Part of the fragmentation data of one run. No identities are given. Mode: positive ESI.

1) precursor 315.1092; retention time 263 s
[117.050]=55
[150.948]=8
[175.200]=8
[187.099]=13
[189.137]=11
[193.044]=18
[199.140]=11
[212.249]=8
[225.094]=12
[226.150]=9
[241.046]=22
[254.207]=14
[257.071]=12
[269.093]=19
[271.029]=12
[273.072]=10
[273.991]=10
[283.137]=37
[287.126]=8
[297.072]=100
[298.126]=26
[313.022]=7

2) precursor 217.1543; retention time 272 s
[83.054]=2
[103.095]=11
[114.124]=3
[129.107]=3
[142.071]=100
[143.169]=3
[155.006]=24
[156.192]=3
[157.052]=39
[158.161]=7
[168.147]=18
[171.120]=3
[173.097]=28
[175.143]=3
[175.963]=10
[185.135]=45
[188.821]=8
[199.033]=53
[200.071]=7

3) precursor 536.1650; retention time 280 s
[147.066]=3
[149.045]=64
[167.055]=10
[221.084]=14
[223.063]=9
[225.042]=4
[239.095]=6
[281.051]=88
[299.062]=100
[326.966]=7
[341.018]=12
[344.976]=21
[355.072]=3
[359.028]=14
[415.036]=50
[503.110]=3

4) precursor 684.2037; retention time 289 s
[119.022]=5
[138.059]=4
[149.045]=38
[152.107]=7
[167.055]=7
[221.084]=42
[225.043]=36
[239.095]=16
[250.898]=4
[252.197]=7
[256.795]=4
[281.051]=14
[285.010]=28
[288.099]=4
[299.060]=15
[327.041]=4
[341.018]=87
[355.070]=60
[359.028]=100
[400.983]=11
[418.993]=5
[429.088]=43

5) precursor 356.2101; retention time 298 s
[127.087]=3
[152.107]=2
[188.083]=1
[250.155]=68
[274.131]=4
[286.011]=3
[286.131]=54
[320.233]=3
[332.917]=1
[356.210]=100

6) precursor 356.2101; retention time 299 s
[250.120]=46
[271.216]=3
[286.105]=100
[295.929]=4
[311.184]=2
[312.033]=5
[320.352]=7
[321.218]=3
[328.257]=3
[338.115]=18
[339.087]=23

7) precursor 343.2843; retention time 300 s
[101.113]=8
[113.046]=6
[118.994]=37
[164.970]=8
[223.065]=8
[231.100]=100
[240.302]=62
[243.113]=55
[255.225]=7
[270.162]=5
[282.940]=25
[297.098]=10
[299.149]=9
[299.757]=6
[301.103]=8
[301.833]=7
[306.945]=11
[311.156]=15
[313.053]=7
[315.155]=9
[325.162]=69
[326.179]=17

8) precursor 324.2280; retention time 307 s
[141.979]=7
[186.027]=8
[210.057]=16
[212.112]=83
[254.094]=100
[256.067]=22
[263.796]=3
[280.270]=6
[306.175]=12
[307.187]=4

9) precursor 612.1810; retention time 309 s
[221.066]=4
[223.117]=4
[281.067]=4
[282.054]=3
[283.203]=3
[355.020]=50
[356.095]=31
[357.066]=100
[371.075]=3
[372.201]=2
[373.140]=4
[491.162]=5
[527.081]=7
[549.943]=2
[552.100]=2
[565.985]=3
[568.083]=6
[579.095]=10
[585.179]=2
[593.559]=4
[594.411]=6
[595.183]=12

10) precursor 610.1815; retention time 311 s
[149.045]=17
[167.056]=2
[221.084]=30
[225.043]=2
[239.095]=11
[266.998]=4
[281.051]=13
[285.010]=27
[299.062]=17
[344.975]=4
[355.070]=100
[400.985]=12
[415.036]=9
[418.995]=5

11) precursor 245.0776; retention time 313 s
[95.124]=2
[106.882]=2
[109.101]=2
[111.044]=3
[128.953]=9
[141.994]=2
[175.148]=2
[181.194]=2
[211.255]=2
[217.041]=6
[227.144]=3
[245.079]=100

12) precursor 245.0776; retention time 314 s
[114.977]=8
[128.961]=5
[133.066]=7
[147.051]=10
[165.113]=5
[169.075]=10
[173.147]=13
[185.095]=15
[187.074]=15
[189.049]=16
[199.112]=5
[201.042]=5
[203.037]=11
[203.963]=11
[209.017]=21
[210.178]=7
[213.013]=6
[215.037]=11
[216.180]=9
[217.124]=43
[227.104]=100
[228.150]=14

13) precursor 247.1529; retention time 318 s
[83.074]=6
[95.076]=5
[107.075]=5
[113.062]=37
[124.114]=77
[131.043]=100
[135.036]=8
[143.168]=5
[149.181]=7
[158.933]=6
[173.100]=6
[185.115]=6
[187.145]=5
[189.150]=46
[191.096]=10
[201.226]=5
[203.076]=12
[205.122]=10
[211.197]=10
[215.114]=14
[229.099]=77
[230.168]=5

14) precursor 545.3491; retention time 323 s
[312.926]=16
[398.227]=16
[459.932]=27
[461.100]=28
[469.220]=11
[471.361]=10
[484.360]=14
[485.206]=26
[486.059]=18
[487.160]=44
[499.164]=14
[501.416]=21
[502.306]=18
[507.848]=12
[509.349]=21
[513.660]=19
[515.913]=11
[527.128]=80
[528.134]=100
[529.177]=26
[536.840]=16
[537.541]=18

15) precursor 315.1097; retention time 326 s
[117.026]=33
[141.939]=6
[175.104]=6
[187.070]=17
[212.141]=100
[223.133]=7
[230.969]=6
[241.088]=23
[243.136]=6
[252.970]=5
[254.011]=8
[254.985]=18
[269.214]=11
[270.913]=13
[273.159]=7
[279.206]=7
[283.045]=6
[286.234]=6
[287.205]=16
[297.120]=79
[298.200]=25
[299.154]=6

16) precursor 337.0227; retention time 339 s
[141.148]=5
[151.062]=6
[153.069]=7
[162.137]=6
[163.031]=7
[166.068]=6
[186.960]=5
[231.209]=6
[253.212]=6
[259.080]=10
[275.201]=8
[276.079]=6
[277.091]=30
[279.257]=9
[291.291]=5
[291.946]=8
[292.935]=7
[295.119]=9
[301.040]=15
[309.265]=16
[319.203]=100
[320.145]=12

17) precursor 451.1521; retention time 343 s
[189.070]=3
[219.192]=3
[310.886]=3
[331.193]=4
[348.913]=5
[366.139]=4
[369.117]=10
[377.234]=4
[387.198]=28
[391.050]=7
[393.120]=16
[394.128]=11
[395.085]=100
[405.409]=3
[406.695]=18
[407.674]=5
[415.274]=7
[419.264]=9
[432.707]=17
[433.336]=73
[434.249]=10
[442.490]=7

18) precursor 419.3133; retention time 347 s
[127.088]=52
[148.938]=14
[275.033]=100
[289.161]=3
[293.133]=54
[297.197]=2
[360.377]=3
[361.224]=5
[375.017]=4
[376.033]=3
[387.197]=2
[391.178]=2
[401.042]=25
[402.238]=12

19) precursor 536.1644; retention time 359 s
[128.953]=3
[147.066]=10
[149.045]=82
[167.055]=18
[221.084]=16
[223.063]=9
[225.042]=10
[239.095]=6
[281.051]=100
[283.031]=4
[299.061]=99
[326.966]=11
[341.016]=10
[344.976]=34
[355.069]=4
[359.028]=14
[415.037]=16

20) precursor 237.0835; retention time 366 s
[159.121]=2
[167.134]=3
[177.073]=3
[179.146]=3
[181.106]=3
[191.122]=9
[193.142]=5
[194.949]=100
[201.126]=3
[209.102]=12
[219.117]=32

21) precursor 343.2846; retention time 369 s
[119.049]=18
[199.070]=5
[213.136]=5
[221.176]=7
[225.186]=12
[231.214]=48
[233.139]=6
[239.145]=5
[243.095]=100
[258.137]=13
[259.233]=7
[269.230]=12
[275.065]=9
[281.139]=6
[282.860]=13
[285.062]=13
[297.168]=9
[299.163]=9
[307.186]=9
[308.201]=6
[325.251]=91
[326.265]=17

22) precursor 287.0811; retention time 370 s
[171.156]=9
[176.972]=100
[186.997]=6
[217.111]=8
[225.071]=3
[227.033]=10
[229.009]=6
[241.227]=3
[243.113]=2
[245.098]=3
[251.110]=3
[255.076]=3
[268.143]=2
[269.106]=52
[270.198]=6

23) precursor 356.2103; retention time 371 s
[127.087]=26
[150.091]=2
[152.107]=33
[154.097]=4
[168.077]=12
[204.053]=12
[206.165]=6
[238.155]=9
[250.155]=66
[286.131]=100
[356.210]=18

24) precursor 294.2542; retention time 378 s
[142.118]=4
[154.047]=27
[195.176]=12
[212.263]=3
[224.145]=100
[250.112]=2
[258.794]=2
[276.259]=24
[277.194]=11
[294.257]=17

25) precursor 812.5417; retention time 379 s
[184.130]=5
[207.886]=77
[454.309]=26
[492.160]=3
[528.259]=5
[605.627]=99
[627.442]=53
[628.805]=4
[645.551]=9
[714.568]=50
[725.604]=100
[730.231]=3
[740.237]=3
[752.884]=6
[754.433]=8
[767.528]=4
[768.283]=12
[775.920]=3
[783.556]=8
[794.494]=20
[795.744]=9
[797.517]=5

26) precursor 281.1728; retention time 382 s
[104.915]=9
[123.083]=2
[151.196]=4
[159.171]=2
[165.113]=3
[169.098]=2
[171.160]=6
[182.093]=13
[193.128]=3
[199.065]=4
[207.150]=5
[221.134]=11
[222.115]=3
[223.084]=11
[235.231]=10
[239.020]=10
[245.185]=23
[249.181]=7
[253.194]=19
[263.160]=100
[264.244]=4

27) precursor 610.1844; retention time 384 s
[149.045]=20
[167.055]=3
[221.084]=31
[225.042]=3
[239.095]=11
[266.999]=5
[281.051]=18
[285.010]=32
[299.061]=19
[344.977]=5
[355.070]=100
[400.984]=12
[415.037]=8
[418.993]=6

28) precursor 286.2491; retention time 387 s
[97.005]=2
[160.976]=2
[177.067]=100
[224.964]=2
[235.052]=4

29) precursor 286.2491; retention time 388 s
[123.088]=3
[145.078]=4
[173.020]=5
[174.055]=3
[180.147]=8
[184.044]=3
[187.951]=10
[200.848]=3
[220.176]=4
[222.111]=9
[223.045]=22
[224.175]=6
[227.010]=4
[230.138]=7
[241.236]=9
[244.121]=11
[245.074]=5
[254.176]=7
[258.768]=5
[268.191]=98
[269.165]=100
[286.252]=29

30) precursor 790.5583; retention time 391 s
[238.276]=2
[526.400]=2
[531.014]=2
[541.540]=2
[550.533]=3
[605.511]=100
[606.122]=4
[692.603]=6
[697.712]=3
[702.600]=6
[703.501]=2
[739.928]=3
[746.382]=11
[748.177]=4
[770.226]=4
[773.308]=3
[783.196]=3

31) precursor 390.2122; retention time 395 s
[211.016]=18
[223.107]=3
[301.124]=4
[304.857]=4
[316.047]=2
[318.181]=3
[320.073]=3
[329.342]=2
[330.170]=5
[332.103]=9
[343.334]=3
[344.282]=4
[345.928]=3
[354.049]=4
[355.187]=3
[358.214]=4
[372.188]=31
[373.163]=100
[374.131]=3

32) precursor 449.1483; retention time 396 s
[389.142]=4
[391.070]=4
[393.050]=100
[393.844]=3
[404.962]=4
[417.298]=4
[431.164]=17
[432.048]=4
[440.095]=3

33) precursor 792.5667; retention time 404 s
[411.845]=31
[605.652]=62
[607.584]=100
[634.118]=15
[640.453]=14
[651.685]=15
[680.305]=20
[694.626]=48
[699.140]=20
[705.501]=69
[707.556]=18
[721.715]=18
[727.082]=18
[730.567]=18
[748.894]=24
[760.667]=21
[762.921]=18
[774.212]=75
[774.922]=33
[775.595]=18
[780.926]=19
[786.299]=40

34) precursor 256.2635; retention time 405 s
[155.133]=5
[158.132]=5
[166.971]=4
[174.092]=5
[183.088]=5
[193.131]=7
[196.151]=15
[199.053]=16
[203.077]=6
[210.059]=4
[211.121]=7
[212.963]=8
[214.065]=10
[220.193]=17
[221.249]=30
[223.975]=5
[227.047]=5
[228.090]=12
[238.154]=60
[239.161]=100
[240.005]=35
[241.015]=6

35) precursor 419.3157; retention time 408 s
[127.078]=52
[148.949]=9
[265.196]=2
[275.067]=100
[289.067]=2
[293.197]=43
[301.173]=3
[303.163]=3
[357.010]=3
[359.094]=6
[359.975]=2
[361.170]=5
[376.042]=5
[377.105]=2
[383.092]=3
[401.166]=24
[402.201]=48
[402.854]=4

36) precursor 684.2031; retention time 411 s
[149.045]=30
[152.107]=11
[167.056]=7
[177.107]=3
[221.084]=47
[223.064]=5
[225.043]=28
[227.127]=3
[239.094]=13
[252.194]=8
[266.997]=5
[272.900]=3
[281.050]=15
[285.009]=22
[299.060]=14
[341.018]=71
[355.070]=58
[359.028]=100
[400.982]=12
[418.996]=4
[429.087]=37
[475.003]=5

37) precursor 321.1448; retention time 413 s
[91.084]=4
[107.066]=32
[120.011]=71
[124.159]=6
[136.019]=4
[150.063]=4
[166.031]=40
[186.977]=5
[192.980]=5
[208.932]=17
[210.893]=12
[233.088]=5
[239.090]=5
[251.214]=4
[261.099]=10
[275.162]=8
[279.147]=9
[285.129]=4
[289.161]=7
[291.092]=4
[303.105]=100
[304.175]=9

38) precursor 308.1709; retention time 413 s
[102.056]=15
[114.944]=16
[128.953]=30
[144.927]=27
[175.198]=17
[188.965]=22
[208.170]=29
[220.233]=18
[230.019]=18
[238.080]=61
[266.989]=88
[290.174]=100
[290.210]=23

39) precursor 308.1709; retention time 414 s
[117.099]=4
[153.043]=4
[181.185]=4
[182.200]=6
[189.055]=4
[195.252]=4
[205.244]=4
[209.157]=4
[223.133]=6
[224.212]=5
[226.107]=6
[233.017]=12
[238.105]=20
[247.169]=7
[248.025]=12
[250.111]=12
[262.174]=10
[267.106]=10
[276.223]=8
[280.255]=9
[290.196]=100
[291.237]=18

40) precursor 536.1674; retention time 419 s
[147.065]=5
[149.045]=63
[167.055]=11
[221.084]=14
[223.063]=13
[225.042]=4
[239.094]=6
[281.051]=97
[297.082]=2
[299.061]=100
[326.965]=5
[341.017]=9
[344.976]=24
[359.028]=15
[415.036]=57
[503.104]=2

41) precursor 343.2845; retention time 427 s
[119.020]=30
[197.080]=12
[205.185]=9
[221.152]=10
[223.152]=7
[231.207]=77
[239.143]=10
[240.255]=30
[243.081]=86
[261.045]=7
[269.116]=8
[283.128]=28
[285.029]=24
[287.114]=30
[297.177]=14
[299.114]=12
[300.033]=9
[301.987]=8
[307.169]=9
[315.363]=9
[325.120]=100
[326.235]=17

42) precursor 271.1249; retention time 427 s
[100.076]=2
[105.034]=1
[128.954]=1
[183.035]=1
[201.046]=2
[230.928]=1
[231.922]=3
[241.918]=1
[253.157]=1
[271.124]=100

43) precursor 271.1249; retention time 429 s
[124.917]=16
[128.980]=9
[153.049]=6
[161.193]=18
[163.197]=7
[171.193]=4
[185.118]=8
[195.050]=4
[197.113]=8
[199.103]=7
[211.085]=11
[215.199]=24
[217.274]=7
[225.238]=13
[227.152]=12
[229.199]=18
[233.072]=5
[235.186]=10
[239.047]=9
[243.256]=15
[253.153]=100
[254.197]=16

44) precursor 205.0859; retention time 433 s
[108.994]=6
[116.093]=7
[123.095]=5
[133.024]=20
[142.928]=9
[145.114]=16
[147.012]=60
[149.057]=43
[161.140]=13
[163.976]=45
[178.118]=4
[187.094]=100
[188.016]=32

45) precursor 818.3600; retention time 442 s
[403.267]=2
[474.261]=3
[615.387]=2
[633.556]=13
[653.140]=7
[711.334]=5
[729.350]=17
[730.134]=5
[731.662]=6
[733.189]=6
[734.170]=4
[744.336]=4
[746.572]=3
[765.551]=5
[774.458]=4
[779.706]=3
[782.280]=4
[783.383]=100
[800.312]=10

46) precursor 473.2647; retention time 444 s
[207.055]=7
[267.241]=7
[323.157]=8
[329.182]=9
[358.868]=7
[381.361]=10
[388.068]=18
[391.801]=8
[410.061]=8
[413.206]=53
[414.183]=16
[415.278]=16
[417.228]=20
[427.436]=7
[428.751]=27
[429.955]=19
[436.981]=15
[438.279]=15
[443.130]=8
[455.228]=100
[456.216]=44
[464.815]=26

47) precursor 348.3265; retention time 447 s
[119.075]=19
[199.185]=11
[216.090]=8
[228.175]=26
[230.086]=30
[256.264]=30
[262.726]=19
[276.005]=12
[279.077]=9
[288.038]=20
[289.107]=8
[291.069]=7
[292.090]=12
[304.071]=14
[305.015]=11
[307.023]=15
[316.190]=8
[316.980]=12
[330.115]=100
[331.119]=87
[331.964]=9
[339.991]=16

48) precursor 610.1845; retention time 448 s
[147.065]=4
[149.045]=53
[167.055]=9
[200.196]=3
[221.084]=62
[225.043]=7
[239.095]=27
[266.999]=21
[268.979]=5
[281.051]=35
[285.009]=100
[299.061]=43
[326.967]=4
[339.038]=4
[344.976]=15
[351.286]=3
[354.337]=3
[355.070]=81
[400.984]=28
[405.896]=3
[415.035]=4
[418.995]=12

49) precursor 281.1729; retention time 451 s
[117.060]=4
[119.091]=2
[123.051]=5
[147.024]=3
[149.079]=6
[153.034]=3
[161.062]=5
[167.145]=3
[175.109]=3
[181.009]=5
[193.229]=3
[221.193]=6
[223.105]=6
[225.092]=5
[227.166]=3
[239.152]=10
[245.209]=25
[249.241]=6
[253.137]=6
[263.133]=100
[264.222]=5
[266.265]=2

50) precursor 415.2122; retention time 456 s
[117.099]=3
[119.021]=100
[127.070]=8
[133.026]=5
[151.088]=3
[158.995]=2
[247.078]=5
[259.139]=2
[277.083]=9
[279.050]=12
[293.065]=4
[295.076]=34
[297.284]=3
[354.335]=6
[355.248]=3
[357.339]=3
[379.151]=2
[383.175]=5
[397.082]=18
[398.120]=3

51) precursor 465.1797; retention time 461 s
[331.174]=5
[377.070]=4
[387.152]=65
[409.084]=39
[433.181]=100
[447.375]=5
[448.333]=4

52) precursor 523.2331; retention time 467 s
[265.016]=13
[425.113]=10
[427.396]=4
[438.241]=12
[447.250]=4
[451.659]=5
[460.343]=6
[463.081]=22
[465.176]=55
[477.144]=4
[479.015]=5
[479.850]=4
[480.822]=6
[487.189]=7
[493.298]=5
[501.377]=5
[504.413]=12
[505.211]=100
[506.314]=32
[508.420]=5
[514.280]=9
[514.914]=9

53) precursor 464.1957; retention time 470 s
[171.192]=3
[377.034]=4
[379.092]=12
[387.221]=14
[404.117]=2
[406.150]=3
[407.175]=2
[408.098]=4
[428.447]=2
[433.163]=15
[445.534]=4
[446.291]=6
[447.092]=100
[447.765]=8
[455.285]=3
[464.195]=6

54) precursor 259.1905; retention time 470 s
[98.982]=58
[99.880]=52
[105.033]=83
[127.156]=54
[142.878]=59
[175.112]=95
[194.162]=74
[198.901]=63
[217.016]=89
[241.158]=100

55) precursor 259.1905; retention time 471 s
[105.055]=4
[129.085]=23
[143.168]=4
[147.074]=91
[155.139]=9
[163.096]=7
[175.167]=4
[186.941]=4
[199.073]=20
[201.086]=10
[202.189]=4
[203.100]=6
[213.228]=7
[215.026]=6
[215.809]=8
[217.131]=8
[217.959]=4
[227.242]=15
[229.239]=11
[231.127]=11
[241.052]=100
[242.164]=20

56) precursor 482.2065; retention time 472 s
[303.116]=3
[353.008]=3
[366.209]=3
[395.258]=3
[397.077]=6
[405.981]=3
[418.820]=2
[422.316]=5
[423.165]=4
[424.049]=4
[434.152]=2
[437.522]=6
[438.274]=2
[440.899]=4
[446.423]=9
[447.327]=4
[454.428]=3
[463.519]=8
[464.351]=18
[465.242]=100
[473.896]=3
[482.206]=14

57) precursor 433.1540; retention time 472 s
[98.984]=89
[117.010]=8
[147.021]=3
[147.117]=2
[208.953]=20
[210.950]=26
[212.947]=3
[244.997]=6
[320.919]=4
[321.029]=9
[322.916]=3
[377.091]=21
[433.154]=100

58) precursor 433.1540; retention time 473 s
[208.947]=6
[210.885]=8
[318.884]=12
[320.891]=100
[322.886]=64
[377.072]=20
[415.214]=4

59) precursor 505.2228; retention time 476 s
[311.320]=10
[350.078]=13
[365.104]=38
[370.850]=12
[385.240]=15
[419.748]=18
[422.830]=14
[445.171]=39
[446.124]=14
[447.188]=27
[449.118]=40
[457.195]=11
[459.147]=20
[460.987]=55
[462.104]=31
[469.269]=19
[470.345]=20
[473.303]=10
[475.701]=12
[487.136]=100
[488.390]=88
[496.544]=28

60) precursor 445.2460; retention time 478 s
[130.009]=7
[262.149]=21
[284.353]=6
[308.095]=8
[309.244]=14
[333.027]=8
[338.171]=14
[341.223]=12
[360.393]=10
[383.110]=8
[384.177]=35
[385.086]=39
[385.944]=6
[387.169]=24
[400.812]=13
[408.942]=12
[410.153]=7
[414.198]=6
[417.372]=7
[427.275]=100
[428.525]=99
[429.151]=83

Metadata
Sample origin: Homo sapiens
Acquired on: LTQ Orbitrap Velos
Sample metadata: method: lipidomics LC-MS/MS, positive mode, C18 column, LTQ Orbitrap Velos; treatment: pandemic H1N1 influenza virus (Cal04); material: cultured lung cells, lipid extract; time: 12 h; extract: MPLEx chloroform/methanol, organic phase (lipids); strain: Calu-3
Data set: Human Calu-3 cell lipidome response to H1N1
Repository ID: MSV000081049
